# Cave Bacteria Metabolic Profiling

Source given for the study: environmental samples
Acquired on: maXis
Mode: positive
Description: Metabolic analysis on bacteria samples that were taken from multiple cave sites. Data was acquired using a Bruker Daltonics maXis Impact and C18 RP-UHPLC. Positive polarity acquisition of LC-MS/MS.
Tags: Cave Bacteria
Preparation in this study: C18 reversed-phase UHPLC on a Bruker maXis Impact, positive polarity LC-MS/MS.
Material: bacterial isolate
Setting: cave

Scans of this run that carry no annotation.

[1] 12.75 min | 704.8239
467.3054 100
409.2605 93
496.3279 91
563.4987 91
563.3700 77
554.8703 76
186.1226 74
389.2467 72
447.2893 66
175.1302 63
621.4098 60
525.3466 58
438.2841 57
505.3338 56
525.8477 56
380.2432 53
313.1998 53
487.3207 52

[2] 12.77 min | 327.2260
327.2257 100
233.8985 16
220.8676 16
325.2120 9
118.9667 8
115.9611 7
230.8831 7
228.8977 7
235.8973 7
194.8658 6
116.9681 6
263.8919 6
245.8845 6
222.8624 6
253.9116 6
216.8901 5
256.2676 5
267.1645 5

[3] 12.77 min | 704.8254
467.3070 100
438.2849 92
389.2474 77
496.8242 67
496.3295 64
186.1232 57
447.2881 56
244.1620 51
438.7796 49
563.3713 49
409.2672 47
409.7567 46
554.8615 46
563.5008 46
505.3242 42
621.4107 39
525.3505 39
622.4257 38

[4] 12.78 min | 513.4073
513.4054 100
283.2640 42
256.2603 35
299.2029 13
188.0335 9
327.2249 9
443.1360 9
510.9509 9
191.0272 9
405.1095 8
207.0305 8
470.8290 8
229.2320 8
343.2224 8
318.1178 8
151.0347 8
284.2859 7
254.2981 7

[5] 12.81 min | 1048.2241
1048.2185 100
81.0721 17
302.7203 16
737.4835 15
706.1393 14
621.4153 14
186.1218 12
293.1992 12
157.1143 12
233.1651 12
563.3698 12
803.1903 11
1028.7166 11
1038.1672 11
1043.0532 11
99.0790 11
334.2825 10
1046.2252 9

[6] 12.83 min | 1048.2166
1048.2188 100
737.4901 20
175.1358 15
389.2545 10
706.5200 9
100.0847 9
592.4058 9
101.0954 8
680.4517 8
313.2513 8
1041.4365 8
904.7663 8
505.3283 8
909.6277 7
969.6381 7
117.1003 7
444.5433 7
1045.7867 7

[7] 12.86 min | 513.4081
513.4066 100
256.2621 22
344.2195 14
274.2675 13
283.2614 12
257.2622 10
197.0799 10
327.2548 9
329.2440 9
444.1743 9
465.2815 9
373.2504 9
172.9043 9
299.1880 8
275.2752 8
379.2777 8
510.4152 8
139.1120 8

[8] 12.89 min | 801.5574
467.3068 100
554.3668 93
799.4668 88
525.3398 88
389.2457 86
313.1961 65
583.8697 59
706.4778 59
496.8235 57
612.4055 56
117.0896 55
409.2658 52
706.8099 51
555.3729 49
707.1400 48
496.3257 46
303.2010 44
505.3321 43

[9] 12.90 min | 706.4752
706.4766 100
380.2422 6
438.2825 5
409.2644 5
186.1225 4
679.4500 4
371.2362 4
467.8027 3
389.2466 3
563.4942 3
554.3623 3
505.3272 3
564.4966 3
447.2905 3
438.7836 3
563.3646 3
467.3059 2
496.8241 2

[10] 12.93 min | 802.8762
802.8758 100
525.3434 16
409.2599 14
795.5305 12
467.3073 10
800.4893 10
554.8629 9
641.4601 9
389.2478 9
438.2841 9
447.2943 9
554.3687 8
175.1350 8
350.2074 8
380.2388 8
525.8563 8
670.4360 8
799.5025 8

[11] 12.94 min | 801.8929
799.4874 100
175.1299 77
505.3258 77
409.2662 62
525.8489 61
389.2475 55
409.7582 55
117.0898 55
496.8282 54
467.2986 49
525.3443 48
351.2236 48
679.4571 43
410.2693 42
496.3281 40
228.8107 40
612.3971 40
101.0973 37

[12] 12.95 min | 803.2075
803.2134 100
438.2818 16
467.8093 15
438.7893 12
525.3433 10
799.4646 10
175.1328 8
554.3641 8
473.1561 8
800.7100 7
800.4771 7
583.3847 7
612.3973 7
525.8453 7
313.1954 6
563.3817 6
447.2867 6
641.9357 6
